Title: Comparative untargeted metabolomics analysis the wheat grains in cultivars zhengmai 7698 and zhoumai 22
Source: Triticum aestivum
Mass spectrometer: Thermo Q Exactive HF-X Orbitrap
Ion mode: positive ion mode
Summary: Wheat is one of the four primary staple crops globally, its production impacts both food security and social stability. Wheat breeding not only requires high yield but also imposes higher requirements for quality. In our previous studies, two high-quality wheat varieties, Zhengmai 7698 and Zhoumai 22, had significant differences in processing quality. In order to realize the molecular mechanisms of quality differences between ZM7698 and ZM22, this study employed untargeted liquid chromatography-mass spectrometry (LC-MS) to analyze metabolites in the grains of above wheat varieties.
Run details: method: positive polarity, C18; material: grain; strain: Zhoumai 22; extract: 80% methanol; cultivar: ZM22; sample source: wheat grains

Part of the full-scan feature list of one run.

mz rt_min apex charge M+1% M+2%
262.9164 0.51 1.5e8 1 3 -
294.9426 0.51 3.9e7 - - -
143.0340 0.52 3.0e7 1 6 -
116.9861 0.52 3.4e8 1 2 -
149.0122 0.52 3.2e8 1 4 1
134.9966 0.52 8.2e7 1 2 -
221.1287 0.52 3.1e7 1 16 -
163.9767 0.57 5.8e7 1 4 -
149.9611 0.91 3.0e7 - - -
149.9611 1.04 3.1e7 1 2 -
119.0191 1.13 2.1e8 1 3 19
218.9837 1.13 1.2e8 1 25 28
133.0346 1.13 9.6e7 1 3 16
101.0087 1.13 7.4e7 1 3 18
232.9994 1.13 6.1e7 1 25 28
105.0036 1.13 4.1e7 - - -
120.0200 1.13 3.2e7 1 10 3
145.0345 1.14 2.0e8 1 3 16
159.0503 1.14 7.8e7 1 3 15
132.9982 1.14 5.9e7 1 2 26
147.0502 1.14 5.0e7 1 3 15
127.0241 1.14 4.8e7 1 5 14
147.0139 1.14 3.4e7 1 2 19
147.1127 1.18 7.5e7 1 7 -
130.0863 1.18 5.0e7 1 6 -
127.1230 1.19 9.6e7 1 8 -
320.8662 1.21 3.6e7 1 15 35
290.8469 1.22 4.2e8 1 4 30
122.9246 1.22 2.3e8 1 1 18
542.7309 1.22 1.8e8 1 7 53
206.8859 1.22 1.4e8 1 2 23
458.7695 1.22 1.2e8 1 6 43
274.8732 1.22 4.4e7 1 4 21
526.7572 1.22 4.3e7 1 7 41
374.8084 1.22 3.9e7 1 6 38
626.6923 1.22 3.1e7 1 9 58
251.0306 1.24 1.5e8 1 7 15
292.9339 1.24 3.2e7 - - -
208.9726 1.25 2.8e8 1 5 15
213.0749 1.25 8.1e7 1 7 7
280.8185 1.25 3.0e7 - - -
175.1190 1.26 8.8e8 1 7 -
189.1598 1.26 2.2e8 1 10 -
112.8960 1.26 7.4e7 - - -
378.9820 1.26 3.9e7 1 10 20
236.0798 1.26 3.2e7 - - -
156.0769 1.26 3.2e7 1 6 -
246.1814 1.26 3.1e7 1 12 -
381.0788 1.27 5.6e8 1 14 7
171.0167 1.27 1.2e8 1 5 8
212.8520 1.27 7.2e7 - - -
198.1239 1.27 4.1e7 - - -
133.0607 1.28 3.1e8 1 5 -
174.8961 1.28 3.7e7 - - -
222.0293 1.29 5.0e7 1 6 7
147.0763 1.30 9.2e7 1 6 -
134.0448 1.30 5.4e7 1 5 -
309.0581 1.30 4.3e7 1 10 6
296.0656 1.31 3.9e8 1 9 7
184.0733 1.31 2.6e8 1 6 -
219.0267 1.31 3.5e7 1 8 10
258.1098 1.32 1.3e9 1 10 1
104.1073 1.32 9.4e8 1 7 -
148.0603 1.32 2.8e8 1 6 -
221.1860 1.32 1.6e8 1 11 -
130.0499 1.32 1.5e8 1 6 -
222.0198 1.32 9.6e7 1 6 9
221.0423 1.32 3.7e7 - - -
280.0920 1.32 3.5e7 - - -
189.1347 1.32 3.4e7 - - -
120.0657 1.32 3.2e7 - - -
118.0862 1.33 1.5e10 - - -
184.0639 1.33 1.3e8 1 5 4
375.1889 1.34 3.8e7 1 17 -
156.0420 1.35 3.0e8 1 6 7
352.2441 1.35 4.6e7 1 19 -
140.0682 1.35 4.0e7 - - -
273.1210 1.35 1.2e8 1 11 7
119.0835 1.35 8.2e7 - - -
455.1160 1.35 7.6e7 1 17 11
257.1472 1.35 4.3e7 1 10 -
118.0862 1.36 2.0e10 1 5 1
235.1649 1.36 1.3e9 1 12 1
104.1073 1.36 2.9e8 - - -
132.1019 1.36 6.0e7 1 8 -
159.0513 1.36 3.7e7 - - -
652.2290 1.36 6.6e7 1 21 8
116.0708 1.37 3.1e7 - - -
138.0549 1.38 2.3e8 - - -
265.1117 1.38 3.1e7 1 16 -
189.1234 1.38 1.2e8 1 10 -
130.0499 1.38 7.4e7 - - -
266.1232 1.38 3.3e7 1 12 -
543.1317 1.39 7.0e8 1 20 9
705.1845 1.39 1.3e8 1 29 12
432.1711 1.39 3.3e7 1 14 -
381.0789 1.40 5.0e8 1 13 7
363.0685 1.40 1.3e8 1 13 6
525.1215 1.40 5.2e7 1 21 7
138.0548 1.41 3.5e8 1 8 -
127.0390 1.41 1.8e8 1 7 -
116.0708 1.41 1.6e8 1 5 -
325.1128 1.41 1.0e8 1 13 -
238.0921 1.41 4.2e7 1 10 -
191.1027 1.41 3.9e7 1 8 -
129.0660 1.41 3.7e7 - - -
162.1125 1.41 3.6e7 - - -
109.0287 1.41 3.5e7 1 10 -
146.0923 1.42 3.3e8 1 6 1
348.0701 1.42 1.0e8 1 12 2
144.1019 1.42 9.3e7 1 7 -
136.0617 1.42 9.0e7 1 5 -
263.1713 1.42 8.3e7 1 11 -
145.0495 1.42 7.3e7 1 7 -
176.0918 1.42 6.3e7 1 11 -
465.2077 1.42 5.3e7 1 22 -
332.1338 1.42 4.3e7 1 16 -
665.1685 1.42 3.7e7 1 28 12
205.1184 1.42 3.4e7 1 8 -
268.1039 1.43 8.8e7 1 11 -
308.0906 1.44 4.8e8 1 11 4
229.1545 1.44 4.7e8 1 12 1
130.0863 1.44 3.5e7 - - -
241.1545 1.45 2.2e8 1 12 -
152.0567 1.45 7.0e7 1 6 -
113.0348 1.45 3.7e7 1 5 -
622.2549 1.46 7.7e7 1 28 7
277.2121 1.46 3.7e7 1 15 -
160.1331 1.47 4.2e8 1 9 -
460.2021 1.47 8.1e7 1 21 4
396.0348 1.50 3.3e7 - - -
689.2106 1.51 4.3e7 1 29 -
522.2027 1.51 3.9e7 - - -
360.1499 1.51 3.6e7 - - -
527.1579 1.52 2.8e8 1 21 5
365.1051 1.52 2.2e8 1 14 3
443.1232 1.52 3.5e7 2 39 -
136.0757 1.54 3.6e7 1 9 -
182.0813 1.55 7.1e7 1 9 -
150.0583 1.57 4.1e7 1 5 -
275.9927 1.57 4.1e7 1 5 -
272.0652 1.57 3.2e7 - - -
348.0702 1.77 3.6e7 1 13 2
136.0617 1.81 4.6e7 1 5 -
689.2107 1.88 5.4e7 1 27 8
465.2078 1.89 3.1e7 1 21 5
146.0923 1.90 3.9e8 1 0 -
124.0394 1.90 7.1e7 1 6 -
308.0906 2.00 3.7e8 1 12 5
150.0583 2.11 5.0e7 1 6 4
215.0163 2.22 6.7e7 1 7 1
160.1332 2.27 3.4e8 1 9 -
130.0500 2.37 4.2e7 1 5 -
332.1339 2.44 4.1e7 1 16 2
163.9766 2.67 9.0e7 1 3 1
149.9611 2.68 4.2e7 1 2 -
182.0813 2.89 5.1e7 1 10 -
136.0618 3.32 3.6e7 - - -
118.0865 3.42 3.1e7 - - -
132.1019 3.44 2.1e8 - - -
268.1038 3.51 1.4e8 1 11 1
136.0618 3.51 6.0e7 1 6 -
152.0567 4.62 6.0e7 1 6 -
174.1490 4.71 3.8e7 1 10 -
437.1628 4.75 3.5e7 1 19 4
649.1942 4.76 3.6e8 1 29 8
644.2393 4.76 1.3e8 1 28 8
333.0835 4.76 6.2e7 2 29 -
267.0862 4.76 5.0e7 1 14 1
207.0653 4.76 3.7e7 1 12 -
487.1421 4.80 6.1e7 1 21 5
679.2053 4.80 5.9e7 1 30 7
118.0865 4.84 3.1e7 - - -
130.1591 4.85 4.3e7 1 9 -
219.1275 4.85 4.1e7 1 8 3
374.1079 4.87 1.1e8 1 18 3
301.1258 4.89 5.5e7 1 14 2
127.0503 4.90 6.2e7 1 6 -
265.0796 4.90 5.7e7 1 11 -
319.1000 4.91 3.5e7 1 11 2
355.0999 4.98 4.3e7 1 14 3
121.0843 5.00 8.0e7 1 4 -
120.0809 5.01 8.1e8 1 0 -
166.0862 5.01 7.3e8 1 11 -
345.1305 5.02 6.4e7 1 16 -
474.1732 5.02 4.5e7 1 23 -
404.1527 5.05 4.9e7 1 18 3
242.0998 5.07 2.2e8 1 10 1
220.1180 5.07 1.7e8 1 10 1
525.3074 5.08 9.5e7 1 32 6
146.0601 5.12 4.0e7 1 10 -
539.3227 5.13 2.9e8 1 34 6
293.1609 5.13 4.2e7 1 15 -
291.1453 5.13 3.3e7 1 14 -
273.1347 5.14 5.0e7 1 16 -
531.1688 5.15 5.6e7 1 23 5
528.1329 5.17 8.1e7 1 23 5
323.1715 5.17 6.9e7 1 16 2
303.1453 5.17 5.4e7 1 15 -
164.0343 5.17 5.1e7 1 9 -
321.1559 5.17 3.8e7 1 14 -
298.0970 5.18 4.5e7 1 12 5
229.1549 5.18 4.2e7 1 12 -
337.1868 5.23 9.3e7 1 18 -
188.0705 5.24 5.0e9 1 13 1
205.0972 5.24 2.2e9 1 13 1
146.0599 5.24 6.3e8 1 10 -
159.0916 5.24 2.6e8 1 11 -
170.0600 5.24 2.0e8 1 13 -
132.0808 5.24 1.7e8 1 11 -
143.0729 5.24 1.2e8 1 7 -
227.0791 5.24 1.0e8 1 13 -
307.1763 5.24 9.2e7 1 16 2
115.0544 5.24 8.6e7 1 11 -
130.0652 5.24 7.1e7 1 9 -
142.0651 5.24 6.9e7 1 9 -
160.0757 5.24 5.3e7 1 12 -
409.1868 5.24 3.8e7 1 24 -
144.0807 5.25 5.1e8 1 12 1
118.0652 5.25 5.0e8 1 9 -
117.0575 5.25 1.2e8 1 11 -
174.0915 5.25 3.1e7 1 12 -
697.2809 5.25 3.1e7 1 33 -
515.1738 5.26 4.7e7 1 30 5
347.1313 5.28 9.1e7 1 16 3
513.1581 5.29 4.6e7 1 25 -
335.1714 5.29 4.2e7 1 17 -
305.1609 5.30 1.1e8 1 16 2
130.1591 5.30 4.1e7 1 8 -
565.1552 5.32 3.4e8 1 28 7
587.1373 5.32 1.6e8 1 29 7
547.1449 5.32 3.3e7 1 30 23
301.1192 5.33 3.0e7 1 12 -
771.2126 5.36 3.1e7 1 41 12
455.1162 5.37 1.5e8 1 20 4
468.2496 5.37 4.1e7 1 28 5
433.1344 5.37 3.7e7 1 21 -
635.1950 5.37 3.6e7 1 29 7
498.2602 5.37 3.1e7 1 27 -
425.2648 5.37 3.0e7 1 22 -
185.0811 5.38 7.1e7 1 10 4
249.1124 5.40 7.6e7 1 15 -
559.1791 5.40 3.5e7 1 30 -
605.2206 5.41 7.3e7 1 31 7
589.1896 5.41 4.9e7 1 29 11
263.0917 5.41 3.0e7 1 13 -
347.1315 5.42 1.5e8 1 14 3
381.1523 5.42 3.6e7 1 18 -
409.1834 5.43 1.9e8 1 21 -
317.1209 5.45 1.7e8 1 14 2
390.1161 5.46 5.5e7 1 21 -
439.1579 5.46 4.4e7 1 20 -
495.1844 5.47 3.4e7 1 26 -
463.1237 5.47 3.3e7 1 23 -
401.1596 5.47 3.0e7 1 24 -
138.0550 5.48 4.8e7 1 7 -
689.2056 5.48 3.8e7 1 34 8
427.2805 5.49 3.2e7 1 22 -
375.1264 5.50 1.4e8 1 15 3
395.0952 5.50 6.7e7 1 20 -
411.2856 5.50 3.8e7 1 25 -
449.2627 5.50 3.0e7 1 24 -
467.1528 5.51 5.7e7 1 21 -
413.3014 5.51 3.2e7 1 25 -
409.1108 5.52 8.2e7 1 18 -
369.1183 5.52 3.9e7 1 19 -
617.1845 5.53 3.4e7 1 32 -
153.0547 5.54 6.3e7 1 10 -
177.0548 5.58 5.1e7 1 10 -
207.0655 5.59 1.3e8 1 12 -
473.1997 5.59 3.1e7 1 20 -
415.2673 5.61 9.0e7 1 22 4
247.1307 5.61 5.0e7 1 14 -
307.1154 5.62 3.2e7 1 17 -
413.2515 5.64 3.6e7 - - -
423.1628 5.65 4.0e7 1 22 -
208.1311 5.65 3.9e7 1 12 -
409.2699 5.66 3.7e7 1 24 -
431.2513 5.67 5.5e7 1 25 -
331.1365 5.68 7.6e7 1 14 -
393.2749 5.68 3.4e7 1 24 -
183.0630 5.69 7.2e7 1 8 -
219.0994 5.70 4.7e7 1 11 -
559.3093 5.71 4.2e7 - - -
197.1176 5.71 3.0e7 1 14 -
249.1463 5.73 3.4e7 1 15 -
395.2906 5.80 3.3e7 1 25 -
211.0942 5.84 1.1e8 1 9 -
885.2424 5.84 5.1e7 1 44 13
419.2882 5.86 4.7e7 1 24 -
397.3061 5.86 3.7e7 1 22 -
173.0857 5.87 6.9e7 1 6 5
197.0786 5.87 6.7e7 1 9 -
227.1255 5.87 3.7e7 1 10 -
397.2561 5.89 8.3e7 1 22 -
217.0473 5.92 7.7e7 1 12 -
163.0390 5.92 4.3e7 1 11 -
433.2677 5.92 4.1e7 1 25 -
185.1149 5.93 1.1e8 1 9 -
631.3300 5.93 8.3e7 1 32 7
377.2799 5.93 3.0e7 1 23 -
399.2718 5.94 1.4e8 1 22 3
417.2717 5.94 5.2e7 1 25 -
359.2692 5.94 3.0e7 1 25 -
629.3143 5.95 3.3e7 1 34 -
545.3297 5.97 1.1e8 1 28 5
775.3717 5.97 4.2e7 1 40 14
543.3140 5.98 9.3e7 1 28 -
773.3565 5.98 4.3e7 1 39 -
149.0122 5.99 5.4e7 - - -
615.3350 6.03 8.9e7 1 32 7
236.1622 6.03 3.4e7 1 14 -
613.3194 6.05 5.1e7 1 32 -
149.0122 6.07 6.0e7 - - -
529.3348 6.09 8.9e7 1 30 5
429.2171 6.09 3.0e7 1 29 -
527.3190 6.10 8.1e7 1 29 -
349.1986 6.11 3.0e7 1 20 -
395.2405 6.14 4.7e7 1 21 -
203.1044 6.16 4.6e7 1 12 -
188.2009 6.18 2.2e8 1 12 1
427.2668 6.20 4.9e7 1 24 4
401.2876 6.20 3.5e7 1 23 -
351.2141 6.21 7.1e7 1 21 2
423.3193 6.21 3.2e7 1 26 -
241.1411 6.21 3.2e7 1 12 -
227.1254 6.22 1.2e8 1 11 -
149.0122 6.25 7.2e7 - - -
383.2766 6.26 2.4e8 1 23 3
381.2608 6.29 2.7e8 1 22 -
355.2454 6.29 5.6e7 1 19 -
245.0784 6.31 7.8e7 1 13 -
144.1383 6.31 4.6e7 1 9 -
266.1726 6.31 4.5e7 1 14 -
377.2796 6.32 4.6e7 1 26 -
525.3032 6.32 3.3e7 1 29 -
221.1148 6.33 4.1e7 1 13 -
439.3141 6.33 3.4e7 1 24 -
245.1148 6.34 5.1e7 1 15 -
282.2039 6.34 4.5e7 1 14 -
417.2726 6.34 4.0e7 1 25 -
353.2295 6.35 1.4e8 1 20 2
401.2771 6.35 6.4e7 1 24 -
395.2902 6.35 3.7e7 1 26 -
379.2951 6.37 2.3e8 1 24 3
361.2846 6.37 7.1e7 1 23 3
398.2407 6.38 1.3e9 1 23 3
376.2589 6.38 4.7e8 1 22 3
393.2858 6.38 3.8e7 1 21 -
773.4925 6.39 6.9e7 1 47 11
784.4133 6.39 3.9e7 1 57 15
409.1613 6.40 3.3e9 1 25 4
387.1796 6.40 5.9e8 1 24 4
795.3340 6.40 1.9e8 1 48 14
135.0803 6.40 1.4e8 1 11 -
404.2064 6.40 8.3e7 1 25 4
471.1322 6.40 5.6e7 1 25 6
105.0701 6.41 3.3e7 1 13 -
121.0649 6.41 3.1e7 1 11 -
425.1356 6.43 1.7e8 1 25 7
367.2816 6.43 3.6e7 1 21 -
365.2661 6.44 3.8e7 1 23 -
158.1540 6.47 3.1e7 1 11 -
264.1934 6.48 7.2e7 1 15 -
379.2454 6.48 3.7e7 - - -
531.2576 6.49 3.8e7 1 30 6
263.0562 6.49 3.1e7 - - -
395.2903 6.50 3.5e7 1 26 -
348.9900 6.51 3.0e7 1 11 96
149.0121 6.53 9.9e7 - - -
379.2952 6.54 2.6e8 1 24 2
361.2848 6.54 7.3e7 1 22 2
335.1828 6.54 4.3e7 1 19 -
401.2773 6.55 1.6e8 1 24 3
397.3046 6.55 3.1e7 1 24 -
149.0121 6.57 1.0e8 - - -
403.2932 6.59 7.9e7 1 23 3
381.3111 6.59 7.2e7 1 25 3
333.1671 6.60 6.2e7 1 20 -
318.2999 6.62 3.2e8 1 20 2
362.3262 6.62 8.2e7 1 22 3
183.0806 6.62 3.1e7 1 15 -
274.2738 6.63 9.8e8 1 18 2
259.0940 6.63 1.5e8 1 14 1
333.2034 6.63 1.2e8 1 21 -
296.2559 6.63 8.1e7 1 17 2
340.2821 6.63 5.5e7 1 18 -
163.0389 6.63 3.9e7 1 12 -
450.2901 6.65 5.1e7 1 33 7
149.0121 6.66 1.0e8 - - -
335.2191 6.67 5.4e7 1 21 -
331.1878 6.69 7.6e7 1 20 -
149.0960 6.69 3.1e7 - - -
230.2479 6.71 5.7e7 1 14 -
437.1927 6.72 3.1e9 1 28 5
415.2109 6.72 6.1e8 1 26 4
851.3968 6.72 1.8e8 1 53 17
149.0960 6.72 1.1e8 1 10 -
432.2379 6.72 6.9e7 1 25 4
499.1634 6.72 5.1e7 1 30 5
